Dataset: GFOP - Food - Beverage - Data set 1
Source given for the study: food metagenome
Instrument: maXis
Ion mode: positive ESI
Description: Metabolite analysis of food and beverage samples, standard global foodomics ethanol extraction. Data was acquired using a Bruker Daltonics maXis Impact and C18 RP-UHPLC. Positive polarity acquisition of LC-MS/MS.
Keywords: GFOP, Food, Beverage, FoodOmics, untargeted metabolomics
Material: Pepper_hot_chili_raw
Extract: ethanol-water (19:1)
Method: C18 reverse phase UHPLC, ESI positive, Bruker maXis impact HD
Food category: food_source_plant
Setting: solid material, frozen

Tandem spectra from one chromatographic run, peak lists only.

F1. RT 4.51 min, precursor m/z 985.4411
strong (>30%): 325.1146 163.0609 145.0501
medium (5-30%): 283.2056 326.1174 445.2593 127.0390 301.2175 289.0948 463.2689 255.2119 164.0638 146.0537 85.0303

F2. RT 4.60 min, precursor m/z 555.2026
strong (>30%): 279.0399
medium (5-30%): 261.0274 393.0713 237.0299 219.0199 321.0499 483.1022 389.0435 121.1019 127.0387 280.0419 335.0668 543.1239 333.0497

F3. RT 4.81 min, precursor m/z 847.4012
strong (>30%): 845.3789 847.4027 146.0611 527.1585
medium (5-30%): 525.1427 628.2783 211.1448 293.1288 291.1141 300.1355 413.2196 741.3625 183.1499 734.3245

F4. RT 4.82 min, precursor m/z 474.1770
strong (>30%): 279.0391 237.0298
medium (5-30%): 261.0286 219.0187 321.0508 280.0453 189.1665 335.0677 121.1016 201.0060 255.0420
weak (<5%): 389.0398 307.0360 191.0378

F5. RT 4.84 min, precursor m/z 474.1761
strong (>30%): 279.0396 237.0287
medium (5-30%): 219.0194 321.0507 261.0290 280.0471 189.1653 335.0679 201.0068 389.0375 255.0362 119.0846 255.2126 283.2079

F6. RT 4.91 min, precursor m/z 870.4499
strong (>30%): 870.4495 442.3335 124.1127
medium (5-30%): 443.3378 460.3455 444.3453 461.3485
weak (<5%): 125.1156 238.1458 96.0820 374.2683 121.1018 708.3959 127.0406

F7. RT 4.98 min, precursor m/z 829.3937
strong (>30%): 250.1561 829.3940
medium (5-30%): 251.1591 356.1985 338.1883 310.1927 723.3513 474.2036 146.0609 293.1297
weak (<5%): 312.2087 357.2019 120.0814 724.3544

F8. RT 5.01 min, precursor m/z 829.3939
strong (>30%): 250.1563 829.3942
medium (5-30%): 251.1590 338.1881 356.1983 310.1928 723.3541 293.1299
weak (<5%): 474.2033 146.0610 312.2083 120.0817 724.3587

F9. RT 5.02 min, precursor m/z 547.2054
strong (>30%): 279.0403
medium (5-30%): 261.0286 393.0732 321.0470 237.0299 149.1339 219.0168 335.0639 483.1089 389.0426 303.2342 333.0523 280.0434 201.0072

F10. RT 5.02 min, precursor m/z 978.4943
strong (>30%): 978.4925
medium (5-30%): 934.4998 390.3369 935.5200
weak (<5%): 451.1123 145.0529 285.2233 231.0493 249.0617

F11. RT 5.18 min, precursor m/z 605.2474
strong (>30%): 279.0394
medium (5-30%): 321.0513 261.0287 335.0636 389.0379 237.0301 489.2566 280.0446 407.0550 219.0182 347.0318 307.0370 85.0290
weak (<5%): 271.2393

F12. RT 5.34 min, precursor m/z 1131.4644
strong (>30%): 629.1246
medium (5-30%): 630.1315 249.0618 447.2762 145.0494 271.2431 429.2643 613.1609 231.0515 483.1042 631.1284 189.1652 129.0555
weak (<5%): 411.2562

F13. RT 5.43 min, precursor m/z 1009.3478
strong (>30%): 325.1145 163.0607 145.0505 629.1248
medium (5-30%): 326.1156 793.3787 793.8837 127.0407 487.1692 429.2672 794.3748 146.0523 289.0931
weak (<5%): 630.1335

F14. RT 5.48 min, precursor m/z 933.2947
strong (>30%): 325.1158 145.0505 163.0599 249.0610 231.0500
medium (5-30%): 127.0375 411.1151 105.0170 85.0302 326.1172 146.0533 393.1051 213.0415 629.1282

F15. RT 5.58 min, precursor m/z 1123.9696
strong (>30%): 629.1252 630.1271
medium (5-30%): 431.2818 249.0606 631.1257 413.2689 231.0524 145.0513 127.0403 483.1040 393.0705 271.2440 279.0361 395.2607

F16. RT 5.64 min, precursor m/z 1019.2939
strong (>30%): 249.0612 145.0498 231.0503
medium (5-30%): 105.0195 411.1150 127.0400 213.0389 393.1040 250.0656 375.0919 479.1053 189.0405 357.0840
weak (<5%): 232.0545

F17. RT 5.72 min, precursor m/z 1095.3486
strong (>30%): 249.0610 325.1138 145.0501 163.0611 411.1139 231.0506
medium (5-30%): 393.1043 105.0179 127.0391 326.1190 250.0654 412.1162 375.0943 289.0936

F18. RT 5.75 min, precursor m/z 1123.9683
strong (>30%): 629.1232
medium (5-30%): 630.1286 483.1047 431.2823 631.1271 613.1630 271.2429 249.0609 393.0746 145.0497 231.0517 775.1840 127.0403 279.0396

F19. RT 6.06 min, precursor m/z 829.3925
strong (>30%): 146.0608 291.1137
medium (5-30%): 619.2589 309.1254 355.1324 293.1302 120.0810 500.1786 292.1165 474.1983 270.1133 118.0636 501.1961 620.2582

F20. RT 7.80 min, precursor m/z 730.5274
strong (>30%): 730.5281 566.4760 312.2523
medium (5-30%): 298.2740 567.4810 165.0540 147.0455 280.2651 313.2625 548.4660 476.3014
weak (<5%): 568.4847 299.2809 549.4706

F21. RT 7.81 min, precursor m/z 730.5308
strong (>30%): 730.5280 566.4806 312.2538
medium (5-30%): 298.2726 567.4814 280.2675 147.0454 313.2604 476.3016 165.0553 548.4689
weak (<5%): 549.4703 299.2693

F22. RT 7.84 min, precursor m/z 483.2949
strong (>30%): 483.2927
medium (5-30%): 437.2072 203.0554
weak (<5%): 170.9830

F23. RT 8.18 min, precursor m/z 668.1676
strong (>30%): 608.1516 622.0294 610.1472 609.1480
medium (5-30%): 540.0064 611.1495 580.1592 623.0333 668.1718 536.1239 480.1433

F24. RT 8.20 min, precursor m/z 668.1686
strong (>30%): 622.0316 608.1497 609.1484 610.1508
medium (5-30%): 623.0344 611.1499 508.1269 580.1458
weak (<5%): 668.1726

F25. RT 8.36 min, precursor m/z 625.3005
strong (>30%): 622.0294
medium (5-30%): 623.0322 540.0064 625.3008
weak (<5%): 558.0163 477.9886

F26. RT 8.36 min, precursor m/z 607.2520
strong (>30%): 607.2567 547.2373
medium (5-30%): 579.2732 519.2372 580.2606 548.2300

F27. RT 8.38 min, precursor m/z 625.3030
strong (>30%): 622.0295
medium (5-30%): 623.0324 540.0091 477.9917
weak (<5%): 558.0190 625.3009 475.9944

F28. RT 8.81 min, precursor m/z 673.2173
strong (>30%): 561.2254 562.2274 539.2421
medium (5-30%): 605.2151 540.2471 595.1634 637.2342 563.2285 596.1689 606.2179 597.1550
weak (<5%): 615.2488 598.1611 599.1824

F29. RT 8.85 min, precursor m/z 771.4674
strong (>30%): 771.4673
medium (5-30%): 493.2423 519.2933
weak (<5%): 520.3022 494.2511 194.9945 336.2685 310.2075

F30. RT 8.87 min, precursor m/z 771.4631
strong (>30%): 771.4666
medium (5-30%): 519.2968 195.0028 493.2457
weak (<5%): 520.2902 184.0736 631.5641

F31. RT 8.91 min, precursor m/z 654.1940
strong (>30%): 594.1704 596.1679 595.1718
medium (5-30%): 597.1759 539.2435 494.1526
weak (<5%): 654.1890 496.1483 540.2400 495.1566

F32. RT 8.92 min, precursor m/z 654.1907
strong (>30%): 594.1695 596.1702 595.1732
medium (5-30%): 597.1718 494.1551 539.2446 496.1533
weak (<5%): 654.1925 495.1580 522.1440 540.2466 521.1375

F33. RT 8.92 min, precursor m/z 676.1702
strong (>30%): 600.1589 602.1583 601.1580
medium (5-30%): 676.1760 603.1580 561.2221 644.1478 637.2429 646.1491 562.2242 616.1458
weak (<5%): 638.2445 645.1392

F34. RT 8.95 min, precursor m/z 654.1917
strong (>30%): 594.1706 596.1685 595.1718
medium (5-30%): 494.1544 597.1701 496.1536
weak (<5%): 522.1481 521.1350 654.1904 495.1583 539.2388

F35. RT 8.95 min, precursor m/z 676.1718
strong (>30%): 600.1556 602.1574 601.1579
medium (5-30%): 676.1723 603.1619 644.1409 646.1473 561.2206 645.1545 637.2342
weak (<5%): 616.1553 618.1620

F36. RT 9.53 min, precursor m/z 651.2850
strong (>30%): 651.2819
medium (5-30%): 591.2612 563.2634 623.2870 592.2675 624.2883 633.2701
weak (<5%): 609.2607 619.2604 564.2701 634.2670 573.2474 593.2676 545.2286

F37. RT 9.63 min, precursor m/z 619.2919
strong (>30%): 561.2876 562.2905
medium (5-30%): 593.2784 540.0066 461.2352 533.2578 460.2274
weak (<5%): 563.2947 477.9902 594.2823 592.2715 459.2194 558.0179 589.2857

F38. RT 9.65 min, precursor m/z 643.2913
strong (>30%): 643.2912
weak (<5%): 539.2437

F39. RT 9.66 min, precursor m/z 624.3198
strong (>30%): 621.3104 622.3133
medium (5-30%): 561.2889 562.2921
weak (<5%): 593.2798

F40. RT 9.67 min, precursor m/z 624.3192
strong (>30%): 621.3109 622.3135 561.2891
medium (5-30%): 562.2920
weak (<5%): 593.2800

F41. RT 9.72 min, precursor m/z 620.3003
strong (>30%): 561.2866 562.2909
medium (5-30%): 540.0070 593.2805 477.9905 558.0181 461.2341 460.2248 594.2838
weak (<5%): 533.2575 563.2961 475.9939 459.2156 505.2243

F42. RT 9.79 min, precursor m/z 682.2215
strong (>30%): 622.2012 624.2002 623.2050
medium (5-30%): 520.1315 625.2039 682.2176 494.1516 522.1399 521.1381
weak (<5%): 496.1526 523.1450 495.1548

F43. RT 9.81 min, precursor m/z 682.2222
strong (>30%): 622.2012 624.2006 623.2038
medium (5-30%): 520.1341 625.2015 494.1522 682.2211 522.1395 521.1386 496.1517
weak (<5%): 495.1583 523.1383

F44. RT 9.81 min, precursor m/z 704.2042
strong (>30%): 704.2042
weak (<5%): 643.2864 522.4875 644.3010 540.4979

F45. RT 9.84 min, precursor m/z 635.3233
strong (>30%): 635.3246
medium (5-30%): 561.2850 563.2961 575.2643
weak (<5%): 607.2933 564.3061 576.2612 562.3002

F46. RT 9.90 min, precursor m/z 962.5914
strong (>30%): 962.5903
medium (5-30%): 683.3589
weak (<5%): 681.3480 684.3674 736.5339 682.3555 799.5381

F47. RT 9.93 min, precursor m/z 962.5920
strong (>30%): 962.5916
medium (5-30%): 736.5359 683.3621 681.3470
weak (<5%): 737.5413 682.3381 684.3655 337.2742 959.5690 800.5399 347.0933 799.5317

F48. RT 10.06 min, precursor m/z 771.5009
strong (>30%): 771.5034
medium (5-30%): 493.2756 519.2896 195.0049
weak (<5%): 494.2849 284.8104 309.2457 577.5134 631.5629

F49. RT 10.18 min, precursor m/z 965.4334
strong (>30%): 797.5181 798.5263
medium (5-30%): 799.5245 519.2966
weak (<5%): 797.4197

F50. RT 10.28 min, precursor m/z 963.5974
strong (>30%): 963.6025
weak (<5%): 795.5070 190.9044 683.3679 681.3679

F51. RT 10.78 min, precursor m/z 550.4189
strong (>30%): 173.1336 145.1007 131.0830 494.0032 211.1464 107.0880 95.0862 109.1026

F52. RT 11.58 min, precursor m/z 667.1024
strong (>30%): 667.1061
medium (5-30%): 651.4366

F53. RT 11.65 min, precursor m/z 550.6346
strong (>30%): 550.6318
weak (<5%): 298.3441

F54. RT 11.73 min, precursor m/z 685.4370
strong (>30%): 685.4368

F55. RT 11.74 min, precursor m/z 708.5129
strong (>30%): 607.3924 663.4542 551.3312 495.2686 664.4563 608.3959 552.3337
medium (5-30%): 496.2698 439.2074 665.4666 609.4022 553.3351
weak (<5%): 497.2745

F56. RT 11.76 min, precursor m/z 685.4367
strong (>30%): 685.4370

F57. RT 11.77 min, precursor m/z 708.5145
strong (>30%): 607.3931 663.4533 551.3301 495.2688 664.4587 608.3947 552.3334
medium (5-30%): 496.2709 439.2048 665.4613 609.4001 553.3358
weak (<5%): 497.2782 708.5111

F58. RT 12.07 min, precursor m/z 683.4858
strong (>30%): 615.4981 616.4993
medium (5-30%): 617.5016
weak (<5%): 90.9752

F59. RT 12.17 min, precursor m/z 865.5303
strong (>30%): 865.5291 593.2761 594.2815
medium (5-30%): 533.2541 592.2689 534.2603 863.4926
weak (<5%): 595.2811 535.2633

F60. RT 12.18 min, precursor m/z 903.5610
strong (>30%): 903.5663 606.2845 520.2456
medium (5-30%): 607.2881 521.2537 519.2429 548.2777 460.2292 886.5584 887.5630 575.2599 635.2863
weak (<5%): 593.2750 901.6050

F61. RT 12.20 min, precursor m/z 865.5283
strong (>30%): 865.5276 593.2739 533.2556
medium (5-30%): 592.2686 594.2802 534.2617 595.2818
weak (<5%): 535.2560 863.4940 863.0726 863.6003
